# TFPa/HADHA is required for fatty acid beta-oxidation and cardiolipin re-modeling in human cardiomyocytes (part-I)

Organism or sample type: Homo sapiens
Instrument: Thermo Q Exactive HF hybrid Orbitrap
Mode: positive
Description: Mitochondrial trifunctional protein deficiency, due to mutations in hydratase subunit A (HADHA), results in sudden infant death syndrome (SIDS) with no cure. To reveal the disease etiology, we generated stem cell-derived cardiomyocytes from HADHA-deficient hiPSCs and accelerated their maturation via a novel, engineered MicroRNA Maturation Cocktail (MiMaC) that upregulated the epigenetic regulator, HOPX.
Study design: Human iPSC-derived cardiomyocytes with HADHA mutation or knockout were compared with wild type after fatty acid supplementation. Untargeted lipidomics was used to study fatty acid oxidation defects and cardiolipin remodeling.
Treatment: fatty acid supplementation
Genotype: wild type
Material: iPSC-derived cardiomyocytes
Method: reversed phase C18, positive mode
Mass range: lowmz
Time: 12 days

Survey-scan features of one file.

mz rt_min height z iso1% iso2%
228.105 5.19 3.5e5 - - -
185.645 5.19 3.3e5 - - -
192.395 5.19 3.0e5 - - -
185.891 5.19 2.5e5 - - -
121.028 5.19 2.1e5 - - -
192.400 5.19 2.1e5 - - -
185.896 5.19 1.5e5 - - -
214.102 5.19 6.9e5 - - -
188.055 5.19 3.5e5 - - -
447.347 5.19 1.9e5 - - -
317.115 5.19 1.8e5 - - -
323.197 5.19 1.7e5 - - -
413.266 5.20 6.1e5 - - -
166.097 5.20 3.5e5 - - -
152.047 5.20 2.6e5 - - -
170.096 5.20 2.2e5 - - -
210.058 5.20 2.2e5 - - -
415.212 5.20 1.9e5 - - -
912.637 5.20 1.6e5 - - -
352.248 5.21 4.2e5 - - -
937.576 5.21 3.7e5 1 56 -
381.283 5.21 3.0e5 - - -
493.408 5.21 2.0e5 - - -
464.373 5.21 1.6e5 - - -
655.565 5.21 1.2e6 1 46 -
911.562 5.21 4.6e5 1 56 -
139.123 5.21 4.2e5 - - -
195.157 5.21 2.7e5 - - -
860.616 5.22 1.5e6 1 54 22
932.621 5.22 1.3e6 1 61 17
889.579 5.22 7.9e5 1 58 -
915.596 5.22 5.7e5 - - -
191.070 5.22 5.7e5 - - -
164.136 5.22 3.8e5 - - -
242.120 5.22 3.2e5 - - -
540.535 5.22 2.2e5 - - -
198.648 5.23 5.7e5 - - -
132.138 5.23 5.4e5 - - -
579.535 5.23 4.0e5 - - -
198.653 5.23 3.4e5 - - -
198.899 5.23 2.9e5 - - -
674.511 5.23 2.3e5 - - -
198.904 5.23 1.7e5 - - -
793.556 5.23 1.5e5 - - -
183.154 5.24 6.7e5 - - -
732.670 5.24 6.3e5 - - -
183.400 5.24 2.4e5 - - -
214.102 5.24 6.7e5 - - -
212.074 5.24 3.7e5 - - -
856.590 5.25 2.3e5 - - -
216.095 5.26 7.7e5 - - -
159.030 5.26 5.3e5 - - -
181.379 5.26 1.4e6 - - -
820.620 5.26 1.3e6 1 49 -
183.149 5.26 1.2e6 - - -
583.508 5.26 9.7e5 1 53 -
202.652 5.26 9.4e5 - - -
202.897 5.26 8.6e5 - - -
181.384 5.26 8.6e5 - - -
725.456 5.26 8.2e5 - - -
732.532 5.26 8.2e5 - - -
484.282 5.26 7.4e5 - - -
886.630 5.26 5.5e5 1 52 -
202.903 5.26 4.9e5 - - -
502.292 5.26 3.4e5 - - -
196.143 5.26 3.3e5 - - -
203.148 5.26 1.6e5 - - -
834.599 5.27 1.4e6 - - -
780.589 5.27 1.1e6 1 36 -
304.211 5.27 6.5e5 - - -
181.630 5.27 3.1e5 - - -
232.119 5.28 8.8e5 - - -
793.555 5.30 6.2e5 - - -
843.585 5.31 4.2e5 - - -
195.157 5.31 1.6e5 - - -
792.553 5.32 9.5e5 - - -
184.140 5.32 7.2e5 - - -
184.145 5.32 4.9e5 - - -
160.023 5.32 4.1e5 - - -
166.097 5.32 2.3e5 - - -
882.606 5.33 1.0e6 1 49 -
745.558 5.33 8.0e5 - - -
734.202 5.33 5.0e5 - - -
187.888 5.33 3.6e5 - - -
187.632 5.33 1.2e6 - - -
187.638 5.33 7.8e5 - - -
187.883 5.33 6.0e5 - - -
279.150 5.33 2.7e5 - - -
842.580 5.34 1.5e6 - - -
777.561 5.34 1.2e6 - - -
729.128 5.34 6.8e5 - - -
865.579 5.34 5.2e5 1 48 -
609.524 5.34 2.4e5 - - -
164.136 5.36 2.5e5 - - -
130.162 5.36 2.2e5 - - -
766.383 5.36 1.4e6 - - -
216.095 5.37 6.8e5 - - -
755.844 5.37 6.6e5 - - -
771.574 5.38 1.3e6 2 134 -
760.966 5.38 1.1e6 - - -
778.563 5.38 3.7e5 - - -
783.637 5.39 1.4e6 1 36 -
304.213 5.39 1.4e6 - - -
743.293 5.39 6.4e5 - - -
1151.864 5.39 4.1e5 - - -
190.895 5.39 3.9e5 - - -
125.000 5.41 1.3e6 - - -
190.152 5.41 1.1e6 - - -
761.964 5.41 3.4e5 - - -
1194.818 5.42 4.1e5 - - -
197.637 5.42 3.5e5 - - -
605.550 5.43 9.7e5 - - -
795.608 5.44 1.0e6 - - -
202.897 5.45 8.9e5 - - -
742.538 5.45 1.5e6 1 51 -
202.652 5.45 1.1e6 - - -
202.903 5.45 5.7e5 - - -
785.086 5.45 4.5e5 2 119 -
196.903 5.46 1.1e6 - - -
758.569 5.46 7.7e5 - - -
839.625 5.46 5.8e5 - - -
790.610 5.48 1.3e6 - - -
787.670 5.48 1.0e6 - - -
809.651 5.48 7.8e5 - - -
197.148 5.48 4.8e5 - - -
814.554 5.48 3.1e5 - - -
748.585 5.49 1.0e6 - - -
817.582 5.49 6.1e5 - - -
782.605 5.49 1.9e5 - - -
858.598 5.49 4.4e5 - - -
813.545 5.49 3.6e5 - - -
798.628 5.49 3.5e5 - - -
625.624 5.50 3.5e5 1 41 -
166.097 5.50 3.2e5 - - -
560.502 5.51 1.2e6 1 52 -
756.552 5.51 2.7e5 - - -
816.578 5.52 1.1e6 - - -
797.624 5.52 1.1e6 - - -
749.587 5.52 4.5e5 - - -
473.399 5.52 4.1e5 1 30 -
167.034 5.52 3.0e5 - - -
756.591 5.52 2.3e5 - - -
769.593 5.52 9.8e5 - - -
728.604 5.52 5.3e5 1 24 -
809.084 5.52 4.8e5 - - -
772.526 5.52 3.3e5 - - -
198.648 5.52 1.3e5 - - -
518.456 5.52 1.3e5 - - -
214.033 5.53 1.9e5 - - -
786.667 5.54 1.0e6 - - -
787.636 5.54 8.6e5 - - -
748.525 5.54 5.2e5 1 52 -
214.105 5.54 3.9e5 - - -
830.636 5.54 3.7e5 - - -
750.585 5.54 2.7e5 - - -
876.570 5.54 2.4e5 - - -
210.058 5.54 2.6e5 - - -
668.618 5.54 2.0e5 - - -
866.542 5.54 1.8e5 - - -
834.599 5.55 8.1e5 1 53 -
824.555 5.55 3.7e5 - - -
203.151 5.55 2.3e5 - - -
808.538 5.55 1.3e5 - - -
740.520 5.56 1.5e6 1 45 -
762.503 5.56 3.1e5 - - -
999.288 5.56 2.9e5 1 53 -
413.266 5.57 3.7e5 1 27 -
198.177 5.57 2.4e5 - - -
577.519 5.57 2.8e5 1 33 -
998.289 5.57 2.6e5 - - -
179.631 5.57 2.3e5 - - -
179.636 5.57 2.0e5 - - -
125.071 5.57 1.5e5 - - -
437.345 5.57 1.4e5 - - -
739.546 5.58 1.0e6 - - -
214.102 5.59 8.2e5 - - -
121.028 5.59 2.5e5 - - -
214.148 5.59 1.7e5 - - -
745.623 5.59 6.2e5 1 54 -
776.559 5.59 5.8e5 1 50 -
226.217 5.59 2.0e5 - - -
323.196 5.59 1.9e5 - - -
740.556 5.60 9.2e5 1 37 -
564.535 5.60 7.4e5 1 42 -
179.640 5.60 5.2e5 - - -
179.645 5.60 3.1e5 - - -
610.184 5.60 2.9e5 1 61 -
179.891 5.60 2.5e5 - - -
810.651 5.60 1.8e5 - - -
862.632 5.61 8.5e5 1 50 11
829.678 5.61 8.0e5 1 60 -
192.386 5.61 7.9e5 - - -
855.657 5.61 3.7e5 1 70 -
304.213 5.61 3.2e5 - - -
777.648 5.61 3.1e5 - - -
692.522 5.61 2.4e5 - - -
546.524 5.61 2.4e5 - - -
179.896 5.61 1.3e5 - - -
167.034 5.61 3.9e5 - - -
192.135 5.62 1.5e6 2 14 -
192.140 5.62 9.2e5 2 12 -
656.582 5.62 7.5e5 - - -
627.533 5.62 7.4e5 1 45 -
192.391 5.62 4.8e5 - - -
764.559 5.62 4.2e5 1 62 -
759.573 5.62 3.2e5 - - -
806.508 5.62 2.6e5 - - -
803.664 5.63 2.7e5 - - -
799.631 5.64 4.1e5 - - -
142.004 5.64 2.3e5 - - -
338.342 5.64 1.7e5 - - -
186.135 5.64 1.6e5 - - -
554.551 5.65 5.5e5 1 40 -
812.522 5.65 3.3e5 1 61 -
657.585 5.65 3.1e5 - - -
750.591 5.65 2.8e5 - - -
186.140 5.65 1.9e5 - - -
766.535 5.66 9.9e5 1 48 -
186.144 5.66 7.8e5 - - -
129.102 5.66 5.9e5 - - -
186.149 5.66 4.9e5 - - -
186.395 5.66 3.6e5 - - -
818.602 5.66 2.7e5 - - -
210.084 5.66 2.2e5 - - -
186.400 5.66 2.1e5 - - -
195.157 5.66 2.9e5 - - -
153.139 5.66 1.7e5 - - -
302.145 5.67 4.1e5 - - -
214.074 5.67 2.9e5 - - -
788.518 5.67 2.3e5 - - -
782.605 5.67 1.6e5 - - -
413.266 5.68 6.0e5 1 25 -
317.115 5.68 1.6e5 - - -
214.080 5.69 8.4e5 - - -
214.105 5.69 2.9e5 - - -
419.315 5.69 2.5e5 - - -
464.373 5.69 1.5e5 - - -
836.616 5.70 1.4e6 1 52 -
790.561 5.70 1.0e6 1 40 -
816.586 5.70 8.0e5 1 49 -
180.144 5.70 5.4e5 - - -
537.395 5.70 4.8e5 1 37 -
180.149 5.70 3.4e5 - - -
166.098 5.70 3.3e5 - - -
180.395 5.70 2.2e5 - - -
515.413 5.71 1.0e6 1 32 -
203.401 5.71 2.9e5 - - -
198.648 5.71 2.4e5 - - -
180.400 5.71 1.3e5 - - -
203.156 5.71 3.3e5 - - -
214.071 5.71 1.9e5 - - -
205.080 5.71 1.3e5 - - -
203.150 5.72 5.2e5 - - -
188.142 5.72 4.5e5 - - -
888.646 5.72 4.1e5 1 64 -
393.290 5.72 3.4e5 - - -
611.540 5.72 2.1e5 - - -
203.407 5.72 1.7e5 - - -
820.621 5.73 1.3e6 1 62 -
776.555 5.73 1.3e6 1 39 -
188.136 5.73 7.3e5 - - -
602.518 5.73 3.9e5 - - -
188.387 5.73 3.1e5 - - -
829.678 5.73 2.8e5 - - -
537.535 5.73 2.5e5 - - -
188.392 5.73 2.2e5 - - -
132.138 5.74 5.3e5 - - -
135.084 5.74 4.8e5 - - -
560.471 5.74 2.8e5 - - -
800.616 5.74 2.1e5 1 40 -
186.653 5.75 5.6e5 - - -
186.899 5.75 3.8e5 - - -
540.535 5.75 2.8e5 - - -
186.648 5.75 8.7e5 - - -
186.904 5.75 2.8e5 - - -
748.528 5.75 2.5e5 - - -
790.517 5.75 2.2e5 - - -
796.523 5.76 4.8e5 1 69 -
464.373 5.76 1.9e5 - - -
213.231 5.76 1.5e5 - - -
792.589 5.77 5.0e5 1 51 -
864.573 5.77 3.9e5 1 70 -
860.614 5.77 3.5e5 - - -
781.586 5.77 1.5e5 - - -
608.525 5.77 1.4e5 - - -
130.164 5.77 1.4e5 - - -
634.540 5.78 3.6e5 1 33 -
274.274 5.78 1.3e5 - - -
186.053 5.79 1.4e5 - - -
413.266 5.79 7.7e5 1 29 -
822.538 5.79 3.2e5 - - -
639.496 5.79 1.6e5 - - -
435.322 5.79 1.5e5 - - -
353.252 5.79 1.5e5 - - -
200.192 5.79 1.4e5 - - -
142.996 5.79 1.3e5 - - -
800.557 5.80 1.1e6 1 51 17
818.603 5.80 5.1e5 1 64 -
371.240 5.80 2.3e5 - - -
437.346 5.80 2.1e5 - - -
211.194 5.80 1.8e5 - - -
225.209 5.80 1.3e5 - - -
317.115 5.81 2.7e5 - - -
196.159 5.81 1.8e5 - - -
190.050 5.81 1.4e5 - - -
698.510 5.82 4.3e5 1 58 -
323.197 5.82 3.0e5 - - -
798.538 5.82 1.9e5 - - -
720.492 5.82 1.7e5 1 37 -
823.541 5.82 1.4e5 - - -
226.951 5.82 1.3e5 - - -
214.074 5.82 3.8e5 - - -
847.689 5.82 2.3e5 - - -
214.146 5.82 1.9e5 - - -
125.071 5.82 1.4e5 - - -
653.656 5.83 5.6e5 - - -
722.529 5.83 4.0e5 - - -
756.581 5.83 2.9e5 - - -
777.560 5.83 2.8e5 - - -
852.670 5.83 1.8e5 - - -
138.131 5.83 1.5e5 - - -
562.517 5.83 1.3e5 - - -
639.640 5.84 1.2e6 1 52 12
707.491 5.84 1.0e6 - - -
596.572 5.84 1.0e6 1 37 -
736.543 5.84 9.8e5 1 53 -
540.535 5.84 6.8e5 1 40 -
590.491 5.84 3.6e5 1 46 -
610.588 5.84 3.1e5 1 53 -
661.538 5.84 2.1e5 1 37 -
701.410 5.84 2.0e5 - - -
165.860 5.84 1.9e5 - - -
170.117 5.84 1.9e5 - - -
848.503 5.84 1.8e5 - - -
1104.060 5.84 1.8e5 1 77 -
849.507 5.84 1.6e5 - - -
818.562 5.84 1.6e5 - - -
187.636 5.84 1.5e5 - - -
214.955 5.84 1.4e5 - - -
199.181 5.84 1.4e5 - - -
213.230 5.84 1.3e5 - - -
165.865 5.84 1.3e5 - - -
656.583 5.85 3.1e5 1 46 -
224.201 5.85 1.8e5 - - -
625.624 5.85 1.4e5 - - -
746.507 5.85 5.6e5 1 49 -
654.659 5.85 2.2e5 - - -
142.004 5.85 2.1e5 - - -
822.637 5.86 6.0e5 1 54 -
860.615 5.87 7.0e5 1 62 -
792.552 5.87 4.6e5 1 49 -
265.144 5.87 2.5e5 - - -
804.591 5.87 1.5e5 - - -
608.525 5.88 2.7e5 - - -
175.637 5.88 2.1e5 - - -
561.525 5.88 1.9e5 - - -
789.648 5.88 1.8e5 - - -
175.884 5.88 1.4e5 - - -
782.624 5.88 6.0e5 1 31 -
758.605 5.88 6.0e5 - - -
175.633 5.88 3.1e5 - - -
678.543 5.88 2.1e5 - - -
209.654 5.88 2.0e5 - - -
718.574 5.89 2.0e5 - - -
209.660 5.89 1.4e5 - - -
190.162 5.90 1.5e5 - - -
304.213 5.91 2.2e5 - - -
188.136 5.91 9.1e5 - - -
188.142 5.91 6.0e5 - - -
189.906 5.91 5.2e5 - - -
188.387 5.91 4.6e5 - - -
189.911 5.91 3.1e5 - - -
799.640 5.91 2.8e5 - - -
188.392 5.91 2.8e5 - - -
611.540 5.91 2.7e5 1 25 -
190.157 5.91 2.4e5 - - -
790.515 5.91 2.1e5 - - -
864.648 5.92 1.4e6 1 54 20
781.621 5.92 1.3e6 - - -
184.073 5.92 5.2e5 - - -
432.238 5.92 2.2e5 - - -
415.211 5.92 2.0e5 - - -
484.282 5.92 2.0e5 - - -
197.167 5.92 1.7e5 - - -
815.625 5.93 1.9e5 - - -
520.472 5.93 1.9e5 - - -
797.526 5.93 1.9e5 - - -
214.080 5.94 7.1e5 - - -
190.647 5.94 6.7e5 - - -
190.652 5.94 4.6e5 - - -
190.897 5.94 3.0e5 - - -
142.004 5.95 2.2e5 - - -
190.903 5.95 2.0e5 - - -
214.032 5.95 1.8e5 - - -
806.638 5.95 1.5e5 - - -
214.102 5.96 8.2e5 - - -
800.556 5.96 5.5e5 1 60 -
796.523 5.96 4.2e5 - - -
214.105 5.96 3.7e5 - - -
214.074 5.97 3.5e5 - - -
